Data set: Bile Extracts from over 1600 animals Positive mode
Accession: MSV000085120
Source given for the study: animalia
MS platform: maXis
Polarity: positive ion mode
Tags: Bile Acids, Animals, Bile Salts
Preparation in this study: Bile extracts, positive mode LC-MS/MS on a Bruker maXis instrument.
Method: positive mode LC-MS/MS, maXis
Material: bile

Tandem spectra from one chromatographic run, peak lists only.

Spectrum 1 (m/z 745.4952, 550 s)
184.008 (10)
184.075 (9)
200.953 (10)
299.192 (11)
325.142 (8)
325.210 (100)
326.213 (20)
336.918 (8)
419.251 (47)
420.246 (10)
437.264 (14)
438.258 (10)
699.491 (28)
700.492 (13)

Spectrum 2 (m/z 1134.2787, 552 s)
167.060 (3)
226.946 (3)
239.099 (7)
299.070 (5)
300.042 (3)
301.051 (4)
355.066 (4)
356.066 (3)
357.044 (3)
357.079 (4)
416.033 (3)
429.086 (5)
503.117 (3)
1134.284 (100)

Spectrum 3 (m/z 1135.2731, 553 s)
158.974 (4)
226.952 (10)
239.092 (4)
300.068 (5)
301.053 (4)
355.035 (4)
355.071 (5)
416.033 (4)
429.090 (5)
431.096 (5)
432.079 (4)
1133.039 (4)
1133.278 (82)
1135.276 (100)

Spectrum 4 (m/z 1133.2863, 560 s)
225.040 (8)
226.954 (15)
239.096 (24)
240.094 (9)
241.102 (7)
299.061 (21)
300.067 (11)
355.076 (17)
356.066 (11)
357.064 (19)
359.028 (11)
429.093 (14)
503.090 (7)
1133.276 (100)

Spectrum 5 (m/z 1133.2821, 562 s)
225.039 (12)
226.929 (9)
226.955 (15)
239.095 (16)
240.103 (14)
299.060 (14)
300.060 (10)
355.072 (26)
356.068 (14)
357.074 (17)
359.034 (10)
362.929 (10)
429.091 (17)
1133.268 (100)

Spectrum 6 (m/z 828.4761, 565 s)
158.971 (9)
216.925 (16)
218.924 (7)
226.953 (22)
270.975 (10)
294.940 (10)
352.898 (12)
362.920 (11)
420.892 (15)
526.250 (25)
527.234 (15)
528.250 (8)
826.526 (6)
828.486 (100)

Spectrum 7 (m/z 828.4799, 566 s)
148.010 (5)
158.967 (8)
200.958 (5)
216.926 (13)
218.916 (5)
226.954 (30)
294.931 (4)
502.260 (12)
526.133 (5)
526.253 (100)
527.257 (29)
528.259 (6)
826.469 (6)
828.481 (85)

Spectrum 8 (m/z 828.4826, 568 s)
158.963 (11)
184.070 (4)
216.915 (4)
226.952 (20)
294.934 (4)
352.897 (4)
419.246 (8)
524.249 (5)
526.117 (4)
526.255 (100)
527.186 (7)
527.258 (27)
528.265 (10)
828.482 (82)

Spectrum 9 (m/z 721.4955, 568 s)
301.210 (66)
302.210 (12)
419.251 (100)
420.251 (20)
421.257 (5)
437.260 (20)
438.243 (6)
438.271 (8)
460.270 (4)
587.466 (3)
653.519 (3)
675.482 (27)
676.496 (13)
721.496 (5)

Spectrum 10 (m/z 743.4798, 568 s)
200.952 (21)
301.163 (9)
301.210 (76)
302.209 (7)
327.223 (30)
419.168 (8)
419.250 (100)
420.260 (17)
437.262 (26)
438.270 (7)
675.491 (25)
676.490 (12)
701.508 (17)
743.480 (8)

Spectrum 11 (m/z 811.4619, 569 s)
148.007 (13)
184.077 (20)
301.209 (61)
302.209 (18)
419.254 (100)
420.245 (24)
437.234 (12)
437.276 (12)
487.259 (14)
488.232 (11)
675.493 (51)
676.494 (20)
677.479 (11)
743.474 (28)

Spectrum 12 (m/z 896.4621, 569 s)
216.924 (20)
226.952 (16)
362.919 (10)
419.249 (17)
526.198 (12)
526.259 (44)
527.230 (14)
702.473 (10)
759.467 (12)
828.380 (11)
828.480 (100)
829.491 (51)
830.472 (14)
830.508 (15)
